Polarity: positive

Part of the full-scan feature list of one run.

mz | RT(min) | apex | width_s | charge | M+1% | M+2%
576.554 | 15.49 | 5.2e1 | 4 | - | - | -
538.526 | 15.49 | 4.9e1 | 2 | - | - | -
540.542 | 15.49 | 4.5e1 | 6 | - | - | -
644.616 | 15.49 | 3.1e1 | 3 | - | - | -
609.620 | 15.49 | 3.1e1 | 3 | - | - | -
546.504 | 15.49 | 2.9e1 | 14 | - | - | -
314.272 | 15.49 | 2.4e1 | 5 | - | - | -
618.593 | 15.50 | 5.2e1 | 8 | - | - | -
463.300 | 15.50 | 4.3e1 | 5 | - | - | -
610.623 | 15.50 | 4.1e1 | 11 | - | - | -
616.569 | 15.50 | 3.5e1 | 3 | - | - | -
482.469 | 15.50 | 2.9e1 | 5 | - | - | -
563.539 | 15.50 | 2.8e1 | 9 | - | - | -
658.637 | 15.50 | 2.4e1 | 3 | - | - | -
734.459 | 15.50 | 2.2e1 | 4 | - | - | -
493.240 | 15.50 | 1.9e1 | 9 | - | - | -
423.309 | 15.51 | 5.8e1 | 5 | - | - | -
548.527 | 15.51 | 5.0e1 | 4 | - | - | -
508.487 | 15.51 | 3.7e1 | 21 | - | - | -
600.560 | 15.51 | 3.1e1 | 5 | - | - | -
690.680 | 15.51 | 3.1e1 | 6 | - | - | -
765.481 | 15.51 | 2.5e1 | 4 | - | - | -
573.506 | 15.51 | 2.4e1 | 5 | - | - | -
578.558 | 15.52 | 5.5e1 | 3 | - | - | -
638.650 | 15.52 | 4.3e1 | 16 | - | - | -
574.538 | 15.52 | 3.7e1 | 4 | - | - | -
510.505 | 15.52 | 3.7e1 | 7 | - | - | -
383.274 | 15.52 | 3.3e1 | 3 | - | - | -
666.673 | 15.52 | 3.0e1 | 2 | - | - | -
686.668 | 15.52 | 2.6e1 | 12 | - | - | -
938.604 | 15.52 | 2.5e1 | 4 | - | - | -
537.529 | 15.52 | 2.4e1 | 7 | - | - | -
684.651 | 15.52 | 2.4e1 | 5 | - | - | -
529.254 | 15.53 | 5.4e1 | 3 | - | - | -
659.631 | 15.53 | 2.5e1 | 8 | - | - | -
635.636 | 15.53 | 3.7e1 | 8 | - | - | -
338.342 | 15.53 | 2.9e1 | 19 | - | - | -
561.523 | 15.53 | 2.3e1 | 14 | - | - | -
580.574 | 15.54 | 5.5e1 | 7 | - | - | -
621.617 | 15.54 | 3.5e1 | 4 | - | - | -
663.650 | 15.54 | 2.3e1 | 7 | - | - | -
528.557 | 15.54 | 2.2e1 | 4 | - | - | -
138.982 | 15.54 | 2.1e1 | 7 | - | - | -
550.528 | 15.55 | 6.4e1 | 4 | - | - | -
634.618 | 15.55 | 6.0e1 | 8 | - | - | -
604.576 | 15.55 | 5.8e1 | 10 | - | - | -
594.593 | 15.55 | 5.5e1 | 14 | - | - | -
548.511 | 15.55 | 4.3e1 | 5 | - | - | -
520.487 | 15.55 | 3.8e1 | 4 | - | - | -
223.993 | 15.55 | 3.5e1 | 7 | - | - | -
544.477 | 15.55 | 2.4e1 | 4 | - | - | -
518.470 | 15.55 | 2.2e1 | 5 | - | - | -
601.549 | 15.55 | 2.1e1 | 6 | - | - | -
509.281 | 15.55 | 2.0e1 | 6 | - | - | -
571.475 | 15.55 | 1.9e1 | 9 | - | - | -
243.885 | 15.56 | 5.8e1 | 7 | - | - | -
636.640 | 15.56 | 5.0e1 | 9 | - | - | -
616.578 | 15.56 | 4.7e1 | 11 | - | - | -
652.668 | 15.56 | 3.2e1 | 6 | - | - | -
637.636 | 15.56 | 3.2e1 | 4 | - | - | -
496.496 | 15.56 | 3.1e1 | 5 | - | - | -
556.584 | 15.56 | 2.9e1 | 13 | - | - | -
704.695 | 15.56 | 2.5e1 | 5 | - | - | -
631.588 | 15.56 | 2.3e1 | 4 | - | - | -
612.640 | 15.56 | 2.2e1 | 7 | - | - | -
538.527 | 15.57 | 6.4e1 | 5 | 1 | 47 | -
524.517 | 15.57 | 4.6e1 | 3 | - | - | -
628.590 | 15.57 | 3.6e1 | 6 | - | - | -
644.611 | 15.57 | 3.6e1 | 6 | - | - | -
619.590 | 15.57 | 3.1e1 | 7 | - | - | -
633.608 | 15.57 | 2.9e1 | 6 | - | - | -
767.479 | 15.57 | 2.2e1 | 7 | - | - | -
728.718 | 15.57 | 1.9e1 | 6 | - | - | -
564.555 | 15.58 | 7.2e1 | 9 | - | - | -
540.551 | 15.58 | 5.8e1 | 7 | - | - | -
427.306 | 15.58 | 2.5e1 | 5 | - | - | -
694.714 | 15.58 | 1.9e1 | 5 | - | - | -
527.228 | 15.58 | 1.8e1 | 4 | - | - | -
592.569 | 15.58 | 7.4e1 | 6 | - | - | -
582.595 | 15.58 | 5.2e1 | 20 | - | - | -
650.663 | 15.58 | 4.9e1 | 10 | - | - | -
383.266 | 15.58 | 4.9e1 | 5 | - | - | -
526.539 | 15.58 | 4.6e1 | 9 | - | - | -
674.661 | 15.58 | 4.1e1 | 12 | - | - | -
593.588 | 15.58 | 3.5e1 | 9 | - | - | -
577.544 | 15.58 | 3.1e1 | 5 | - | - | -
575.534 | 15.58 | 2.6e1 | 4 | - | - | -
611.627 | 15.58 | 2.5e1 | 6 | - | - | -
500.513 | 15.58 | 1.9e1 | 4 | - | - | -
140.996 | 15.59 | 7.3e1 | 10 | - | - | -
594.598 | 15.59 | 5.4e1 | 4 | 1 | 55 | -
596.606 | 15.59 | 4.9e1 | 11 | - | - | -
548.525 | 15.59 | 4.7e1 | 5 | - | - | -
616.416 | 15.59 | 4.2e1 | 3 | - | - | -
615.410 | 15.59 | 3.7e1 | 3 | - | - | -
700.677 | 15.59 | 3.3e1 | 6 | - | - | -
506.461 | 15.59 | 2.9e1 | 5 | - | - | -
933.635 | 15.59 | 2.9e1 | 5 | - | - | -
672.636 | 15.59 | 2.7e1 | 4 | - | - | -
649.409 | 15.59 | 2.6e1 | 5 | - | - | -
705.475 | 15.59 | 2.0e1 | 5 | - | - | -
381.241 | 15.59 | 2.0e1 | 4 | - | - | -
839.477 | 15.59 | 2.0e1 | 3 | - | - | -
616.405 | 15.60 | 3.8e1 | 5 | - | - | -
579.560 | 15.60 | 3.5e1 | 8 | - | - | -
146.982 | 15.60 | 3.2e1 | 4 | - | - | -
765.482 | 15.60 | 2.4e1 | 3 | - | - | -
718.725 | 15.60 | 2.1e1 | 4 | - | - | -
471.322 | 15.60 | 1.9e1 | 6 | - | - | -
604.584 | 15.61 | 5.8e1 | 3 | - | - | -
633.411 | 15.61 | 4.2e1 | 3 | - | - | -
621.606 | 15.61 | 3.8e1 | 4 | - | - | -
649.641 | 15.61 | 3.5e1 | 5 | - | - | -
553.563 | 15.61 | 3.3e1 | 5 | - | - | -
541.551 | 15.61 | 2.6e1 | 8 | - | - | -
467.278 | 15.61 | 2.4e1 | 8 | - | - | -
617.589 | 15.61 | 2.3e1 | 3 | - | - | -
484.483 | 15.61 | 2.1e1 | 13 | - | - | -
181.123 | 15.61 | 2.1e1 | 3 | - | - | -
602.565 | 15.62 | 5.7e1 | 20 | - | - | -
610.632 | 15.62 | 5.5e1 | 5 | - | - | -
563.532 | 15.62 | 3.7e1 | 14 | - | - | -
605.579 | 15.62 | 3.5e1 | 11 | - | - | -
525.520 | 15.62 | 2.8e1 | 25 | - | - | -
714.695 | 15.62 | 2.4e1 | 5 | - | - | -
589.548 | 15.63 | 3.2e1 | 8 | - | - | -
549.511 | 15.63 | 2.0e1 | 9 | - | - | -
620.612 | 15.64 | 5.3e1 | 5 | - | - | -
534.495 | 15.64 | 4.1e1 | 3 | - | - | -
628.575 | 15.64 | 3.3e1 | 17 | - | - | -
670.628 | 15.64 | 2.8e1 | 6 | - | - | -
486.265 | 15.64 | 2.7e1 | 8 | 2 | 56 | -
661.448 | 15.64 | 2.6e1 | 7 | - | - | -
549.520 | 15.64 | 2.4e1 | 11 | - | - | -
535.509 | 15.64 | 2.1e1 | 10 | - | - | -
547.487 | 15.64 | 1.9e1 | 4 | - | - | -
636.634 | 15.64 | 6.4e1 | 7 | 1 | 57 | -
542.559 | 15.64 | 2.9e1 | 13 | - | - | -
651.662 | 15.64 | 2.7e1 | 4 | - | - | -
704.686 | 15.64 | 2.3e1 | 5 | - | - | -
831.477 | 15.64 | 2.2e1 | 5 | - | - | -
540.542 | 15.65 | 4.6e1 | 3 | - | - | -
666.692 | 15.65 | 3.7e1 | 7 | - | - | -
690.687 | 15.65 | 3.5e1 | 3 | - | - | -
782.582 | 15.65 | 3.0e1 | 8 | - | - | -
142.987 | 15.65 | 2.8e1 | 4 | - | - | -
413.269 | 15.65 | 2.6e1 | 6 | - | - | -
839.498 | 15.65 | 2.4e1 | 7 | - | - | -
934.625 | 15.65 | 1.9e1 | 3 | - | - | -
562.526 | 15.66 | 6.5e1 | 4 | - | - | -
536.519 | 15.66 | 5.7e1 | 44 | - | - | -
638.650 | 15.66 | 4.7e1 | 8 | - | - | -
689.683 | 15.66 | 2.3e1 | 3 | - | - | -
1005.576 | 15.66 | 1.9e1 | 9 | - | - | -
514.530 | 15.66 | 1.9e1 | 5 | - | - | -
590.563 | 15.67 | 6.3e1 | 9 | - | - | -
141.984 | 15.67 | 6.2e1 | 11 | - | - | -
591.539 | 15.67 | 5.4e1 | 4 | - | - | -
664.658 | 15.67 | 4.1e1 | 5 | - | - | -
565.553 | 15.67 | 4.0e1 | 14 | - | - | -
520.482 | 15.67 | 3.2e1 | 9 | - | - | -
560.512 | 15.67 | 2.9e1 | 5 | - | - | -
702.675 | 15.67 | 2.8e1 | 5 | - | - | -
482.461 | 15.67 | 2.2e1 | 5 | - | - | -
509.495 | 15.67 | 2.2e1 | 2 | - | - | -
932.629 | 15.68 | 7.0e1 | 11 | - | - | -
623.629 | 15.68 | 3.3e1 | 8 | - | - | -
647.627 | 15.68 | 3.0e1 | 7 | - | - | -
539.531 | 15.68 | 2.9e1 | 4 | - | - | -
625.636 | 15.68 | 2.5e1 | 7 | - | - | -
631.590 | 15.68 | 2.3e1 | 3 | - | - | -
182.190 | 15.68 | 1.8e1 | 6 | - | - | -
701.678 | 15.68 | 1.8e1 | 7 | - | - | -
140.993 | 15.69 | 6.1e1 | 5 | - | - | -
662.655 | 15.69 | 4.7e1 | 23 | - | - | -
182.961 | 15.69 | 4.3e1 | 6 | - | - | -
609.610 | 15.69 | 3.6e1 | 10 | - | - | -
512.513 | 15.69 | 3.4e1 | 9 | - | - | -
647.642 | 15.69 | 3.0e1 | 4 | - | - | -
680.675 | 15.69 | 2.8e1 | 6 | - | - | -
668.609 | 15.69 | 2.5e1 | 4 | - | - | -
765.463 | 15.69 | 2.5e1 | 10 | - | - | -
550.533 | 15.69 | 6.6e1 | 33 | - | - | -
567.568 | 15.69 | 3.8e1 | 7 | - | - | -
680.695 | 15.69 | 3.7e1 | 7 | - | - | -
692.688 | 15.69 | 2.7e1 | 4 | - | - | -
661.642 | 15.69 | 2.6e1 | 3 | - | - | -
673.634 | 15.69 | 2.4e1 | 3 | - | - | -
245.879 | 15.69 | 2.1e1 | 4 | - | - | -
669.627 | 15.69 | 2.0e1 | 4 | - | - | -
720.739 | 15.69 | 1.9e1 | 7 | - | - | -
606.595 | 15.70 | 7.8e1 | 21 | - | - | -
664.669 | 15.70 | 4.7e1 | 9 | - | - | -
583.592 | 15.70 | 3.0e1 | 4 | - | - | -
677.683 | 15.70 | 2.7e1 | 12 | - | - | -
573.507 | 15.70 | 1.8e1 | 4 | - | - | -
652.665 | 15.71 | 4.3e1 | 8 | - | - | -
508.274 | 15.71 | 4.2e1 | 3 | - | - | -
553.550 | 15.71 | 3.6e1 | 5 | - | - | -
658.628 | 15.71 | 3.3e1 | 7 | - | - | -
